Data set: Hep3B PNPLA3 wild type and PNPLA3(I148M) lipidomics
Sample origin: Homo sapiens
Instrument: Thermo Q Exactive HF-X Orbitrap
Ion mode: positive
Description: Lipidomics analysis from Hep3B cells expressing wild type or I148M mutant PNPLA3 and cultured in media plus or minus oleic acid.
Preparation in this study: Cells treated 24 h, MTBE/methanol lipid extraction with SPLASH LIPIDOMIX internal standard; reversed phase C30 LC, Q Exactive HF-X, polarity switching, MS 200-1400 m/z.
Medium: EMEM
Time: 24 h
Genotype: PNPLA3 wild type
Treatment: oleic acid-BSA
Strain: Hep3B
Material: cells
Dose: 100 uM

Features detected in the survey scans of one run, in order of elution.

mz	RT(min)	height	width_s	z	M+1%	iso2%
897.694	18.83	6.4e6	10	1	55	-
954.789	18.83	4.2e6	6	1	59	45
913.668	18.83	2.0e6	11	1	63	26
790.760	18.83	1.9e6	5	1	61	-
909.747	18.83	1.5e6	8	1	62	31
948.767	18.83	1.4e6	12	1	59	-
959.742	18.83	1.2e6	5	1	61	45
878.779	18.83	6.1e5	9	-	-	-
933.726	18.83	5.3e5	5	-	-	-
981.801	18.83	5.1e5	5	-	-	-
893.795	18.85	1.9e6	6	-	-	-
854.724	18.85	1.8e6	17	1	67	-
928.771	18.85	1.7e6	6	1	78	54
883.732	18.85	9.1e5	12	1	61	-
1425.390	18.85	6.5e5	4	1	98	83
840.763	18.85	6.4e5	7	-	-	-
866.778	18.86	1.7e6	8	1	60	23
989.699	18.86	1.1e6	5	1	89	-
858.691	18.86	8.9e5	6	1	54	-
504.041	18.86	7.7e5	81	-	-	-
1024.797	18.86	5.6e5	4	-	-	-
995.785	18.88	3.5e6	6	1	58	-
973.726	18.88	3.0e6	4	1	69	26
682.614	18.88	1.4e6	4	-	-	-
599.503	18.88	7.8e5	16	-	-	-
963.685	18.88	5.7e5	4	-	-	-
882.740	18.88	5.5e5	6	-	-	-
994.786	18.89	2.6e6	5	-	-	-
947.711	18.89	1.4e6	4	1	69	-
226.951	18.89	5.0e5	71	-	-	-
804.711	18.91	3.7e6	25	1	60	-
923.710	18.91	3.0e6	8	1	62	-
880.735	18.91	1.9e6	6	-	-	-
964.796	18.91	1.6e6	5	1	87	-
1404.990	18.91	1.6e6	10	1	85	36
488.482	18.91	9.5e5	5	-	-	-
809.662	18.91	8.0e5	12	1	62	-
938.781	18.91	7.3e5	4	1	57	-
391.284	18.91	5.4e5	71	-	-	-
994.843	18.92	2.3e6	4	1	65	28
1451.994	18.92	2.2e6	11	1	104	45
1473.972	18.92	1.3e6	11	1	88	66
939.684	18.92	1.1e6	9	1	66	32
999.796	18.92	5.4e5	6	-	-	-
975.788	18.92	4.9e5	9	-	-	-
968.825	18.94	2.3e6	9	1	64	-
920.825	18.97	5.4e6	20	1	60	26
1431.005	18.97	3.4e6	11	1	88	43
925.780	18.97	2.3e6	17	1	48	-
947.840	18.97	1.5e6	17	1	51	-
604.538	18.97	1.3e6	15	-	-	-
821.663	18.98	5.4e6	5	1	51	-
894.808	18.98	2.9e6	11	1	68	21
837.637	18.98	1.7e6	6	1	66	-
899.760	18.98	1.6e6	6	1	53	-
896.710	18.98	5.5e5	5	-	-	-
863.651	19.00	2.5e6	8	1	62	25
956.769	19.00	1.0e6	11	-	-	-
795.646	19.00	9.3e5	4	-	-	-
884.771	19.01	7.5e5	7	-	-	-
1413.979	19.01	5.7e5	7	-	-	-
880.721	19.02	2.7e6	7	-	-	-
408.368	19.02	5.7e5	153	-	-	-
759.673	19.04	1.6e6	172	-	-	-
992.829	19.04	1.3e6	5	1	68	-
822.716	19.05	4.4e6	7	1	53	16
787.623	19.05	4.2e6	7	1	67	26
1457.021	19.05	2.8e6	11	1	90	48
367.335	19.05	1.9e6	5	1	33	-
965.699	19.05	9.3e5	7	1	65	-
835.678	19.05	5.4e5	20	-	-	-
885.691	19.05	4.9e5	6	-	-	-
878.817	19.05	4.9e5	6	-	-	-
549.488	19.07	4.8e6	15	-	-	-
467.409	19.07	3.5e6	6	1	30	-
881.738	19.07	3.0e6	4	-	-	-
949.725	19.07	2.4e6	6	1	58	19
1541.364	19.07	2.2e6	6	1	95	60
682.614	19.07	1.5e6	6	-	-	-
1375.964	19.07	8.2e5	9	-	-	-
218.211	19.07	6.5e5	200	-	-	-
800.686	19.07	5.9e5	24	-	-	-
772.933	19.07	5.7e5	6	-	-	-
760.525	19.07	5.4e5	8	-	-	-
725.655	19.07	4.8e5	25	-	-	-
905.837	19.07	4.8e5	7	-	-	-
403.232	19.07	4.8e5	21	-	-	-
369.351	19.08	4.0e6	9	1	26	-
1392.990	19.08	3.9e6	11	1	88	37
999.741	19.08	1.7e6	5	1	85	47
1021.796	19.08	1.6e6	5	1	72	-
854.723	19.08	1.6e6	5	-	-	-
855.726	19.08	1.6e6	4	-	-	-
808.739	19.08	1.5e6	8	1	68	-
1515.348	19.08	1.2e6	5	1	118	70
1519.035	19.08	1.2e6	7	1	70	-
297.242	19.08	9.9e5	7	-	-	-
982.786	19.08	9.1e5	7	-	-	-
1000.901	19.08	8.8e5	43	-	-	-
338.341	19.08	8.7e5	211	-	-	-
